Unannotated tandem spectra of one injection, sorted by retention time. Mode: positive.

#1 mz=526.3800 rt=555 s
MZ=184.122|INT=22, MZ=185.098|INT=9, MZ=186.068|INT=5, MZ=506.511|INT=4, MZ=507.480|INT=39, MZ=508.442|INT=100, MZ=509.477|INT=3

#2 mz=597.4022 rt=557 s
MZ=203.174|INT=2, MZ=219.181|INT=100, MZ=524.329|INT=4, MZ=578.586|INT=3, MZ=579.609|INT=12, MZ=580.423|INT=16

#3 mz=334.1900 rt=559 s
MZ=97.096|INT=24, MZ=99.125|INT=19, MZ=101.031|INT=30, MZ=113.043|INT=18, MZ=115.131|INT=23, MZ=157.114|INT=24, MZ=169.036|INT=24, MZ=215.188|INT=25, MZ=316.255|INT=50, MZ=317.219|INT=100

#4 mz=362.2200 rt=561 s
MZ=97.075|INT=14, MZ=99.053|INT=15, MZ=101.062|INT=11, MZ=111.132|INT=8, MZ=113.108|INT=12, MZ=157.163|INT=15, MZ=302.100|INT=12, MZ=327.214|INT=9, MZ=344.280|INT=37, MZ=345.176|INT=100

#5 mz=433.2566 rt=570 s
MZ=165.102|INT=6, MZ=321.096|INT=4, MZ=345.291|INT=5, MZ=373.199|INT=8, MZ=375.297|INT=5, MZ=387.298|INT=8, MZ=389.324|INT=4, MZ=397.359|INT=9, MZ=415.375|INT=100, MZ=416.271|INT=30

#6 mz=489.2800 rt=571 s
MZ=377.144|INT=8, MZ=401.151|INT=16, MZ=429.286|INT=13, MZ=431.208|INT=10, MZ=445.358|INT=21, MZ=453.250|INT=14, MZ=454.321|INT=12, MZ=471.363|INT=100, MZ=472.190|INT=30, MZ=480.800|INT=29

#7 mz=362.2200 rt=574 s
MZ=97.058|INT=16, MZ=99.100|INT=15, MZ=113.036|INT=15, MZ=115.136|INT=8, MZ=123.152|INT=8, MZ=157.092|INT=14, MZ=299.239|INT=8, MZ=327.281|INT=11, MZ=344.313|INT=37, MZ=345.177|INT=100

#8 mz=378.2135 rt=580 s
MZ=97.107|INT=35, MZ=99.017|INT=53, MZ=111.132|INT=38, MZ=113.058|INT=27, MZ=115.082|INT=35, MZ=123.162|INT=28, MZ=157.138|INT=47, MZ=248.151|INT=32, MZ=360.293|INT=100, MZ=361.153|INT=92

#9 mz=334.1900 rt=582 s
MZ=97.070|INT=21, MZ=101.036|INT=43, MZ=113.079|INT=22, MZ=115.089|INT=19, MZ=156.990|INT=19, MZ=171.125|INT=28, MZ=215.176|INT=23, MZ=299.209|INT=18, MZ=316.200|INT=55, MZ=317.159|INT=100

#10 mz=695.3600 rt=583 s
MZ=309.136|INT=23, MZ=449.253|INT=28, MZ=451.329|INT=35, MZ=565.401|INT=64, MZ=607.445|INT=49, MZ=635.377|INT=71, MZ=637.450|INT=52, MZ=659.558|INT=41, MZ=676.683|INT=25, MZ=677.493|INT=100

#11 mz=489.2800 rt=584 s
MZ=359.187|INT=11, MZ=401.195|INT=12, MZ=429.207|INT=22, MZ=431.198|INT=21, MZ=445.291|INT=23, MZ=457.378|INT=12, MZ=470.557|INT=23, MZ=471.356|INT=100, MZ=472.276|INT=37, MZ=480.775|INT=16

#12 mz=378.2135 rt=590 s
MZ=99.119|INT=46, MZ=101.044|INT=30, MZ=113.099|INT=30, MZ=115.107|INT=42, MZ=141.112|INT=29, MZ=157.117|INT=46, MZ=343.111|INT=29, MZ=359.415|INT=33, MZ=360.255|INT=92, MZ=361.169|INT=100

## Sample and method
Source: Homo sapiens
Mass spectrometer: LTQ Velos ETD
Run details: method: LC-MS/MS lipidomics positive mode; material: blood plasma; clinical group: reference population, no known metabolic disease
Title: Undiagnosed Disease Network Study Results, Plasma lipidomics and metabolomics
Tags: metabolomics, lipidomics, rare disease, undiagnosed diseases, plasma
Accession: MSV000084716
